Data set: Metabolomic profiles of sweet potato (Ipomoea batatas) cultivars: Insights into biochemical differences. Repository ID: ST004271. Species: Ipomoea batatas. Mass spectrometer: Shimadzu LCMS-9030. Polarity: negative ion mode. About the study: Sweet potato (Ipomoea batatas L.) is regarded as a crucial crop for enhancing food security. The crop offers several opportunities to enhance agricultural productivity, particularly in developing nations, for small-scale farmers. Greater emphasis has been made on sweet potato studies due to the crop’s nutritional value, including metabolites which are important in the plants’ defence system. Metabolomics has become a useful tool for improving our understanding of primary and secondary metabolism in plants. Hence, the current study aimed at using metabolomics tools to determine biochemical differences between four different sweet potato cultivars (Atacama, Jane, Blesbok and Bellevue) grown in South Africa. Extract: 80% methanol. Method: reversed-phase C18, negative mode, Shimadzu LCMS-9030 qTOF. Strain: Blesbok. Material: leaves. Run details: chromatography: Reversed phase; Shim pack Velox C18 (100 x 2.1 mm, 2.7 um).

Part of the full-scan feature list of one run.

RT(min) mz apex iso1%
3.16 709.838 8.6e2 92
3.16 762.104 1.4e3 -
3.16 353.443 1.1e3 -
3.16 747.145 8.3e2 -
3.16 709.054 2.4e3 32
3.16 708.309 1.9e3 -
3.16 354.366 1.7e3 44
3.16 354.748 1.5e3 -
3.16 709.625 1.3e3 -
3.17 356.098 2.8e3 -
3.17 353.330 1.9e3 -
3.17 707.647 1.6e3 -
3.17 353.988 1.4e3 -
3.17 192.014 7.9e2 -
3.17 711.314 9.3e2 -
3.17 708.079 2.1e3 82
3.17 354.302 1.7e3 -
3.17 353.746 1.7e3 -
3.17 353.679 1.5e3 -
3.17 353.814 1.4e3 -
3.17 707.431 1.3e3 -
3.17 710.644 9.8e2 -
3.17 436.074 7.8e2 -
3.18 711.195 2.3e3 -
3.18 353.656 2.1e3 -
3.18 353.363 2.0e3 -
3.18 732.173 1.8e3 -
3.18 353.402 1.0e3 -
3.18 368.072 8.7e2 -
3.18 707.903 2.1e3 -
3.18 729.305 1.9e3 -
3.18 353.305 1.6e3 -
3.18 721.164 1.6e3 -
3.18 354.458 1.3e3 -
3.18 709.562 1.1e3 -
3.18 354.660 1.0e3 44
3.18 709.956 9.7e2 73
3.18 707.822 9.6e2 -
3.18 417.102 9.0e2 -
3.19 708.992 2.6e3 111
3.19 708.429 1.9e3 -
3.19 710.055 1.7e3 -
3.19 354.277 1.4e3 -
3.19 353.923 1.4e3 -
3.19 354.169 9.9e2 -
3.19 353.598 2.4e3 -
3.19 708.050 2.2e3 -
3.19 707.780 2.0e3 -
3.19 710.136 1.6e3 -
3.19 354.390 1.6e3 46
3.19 708.737 1.1e3 -
3.19 354.813 8.8e2 -
3.19 708.903 3.2e3 -
3.19 729.322 3.1e3 45
3.19 354.208 2.4e3 49
3.19 353.555 2.2e3 -
3.19 707.989 2.2e3 -
3.19 708.866 2.1e3 45
3.19 354.011 1.8e3 -
3.19 707.939 1.7e3 -
3.19 707.491 1.4e3 -
3.19 708.644 1.2e3 -
3.19 354.690 1.1e3 -
3.19 710.684 8.7e2 -
3.20 707.876 2.1e3 -
3.20 709.493 1.8e3 -
3.20 354.410 1.5e3 -
3.20 709.590 1.4e3 -
3.20 709.776 1.3e3 -
3.20 385.078 1.1e3 -
3.20 709.025 2.8e3 66
3.20 325.093 2.0e3 -
3.20 707.710 1.4e3 -
3.20 709.122 2.6e3 65
3.20 353.485 2.1e3 -
3.20 707.581 1.5e3 -
3.20 710.127 1.2e3 -
3.20 914.197 8.9e2 -
3.20 354.840 8.4e2 -
3.21 353.945 1.9e3 -
3.21 353.725 1.7e3 -
3.21 353.855 1.5e3 84
3.21 354.720 1.1e3 -
3.21 708.958 3.2e3 53
3.21 353.699 2.2e3 -
3.21 353.458 1.9e3 -
3.21 708.522 1.8e3 -
3.21 354.326 1.7e3 -
3.21 709.369 1.5e3 -
3.21 709.995 1.3e3 -
3.21 708.708 1.2e3 -
3.21 709.700 8.4e2 -
3.21 353.429 1.1e3 -
3.21 354.768 9.0e2 -
3.22 708.391 3.4e3 -
3.22 452.064 2.8e3 24
3.22 353.834 1.9e3 -
3.22 354.054 1.6e3 -
3.22 680.140 1.2e3 -
3.22 708.677 1.1e3 -
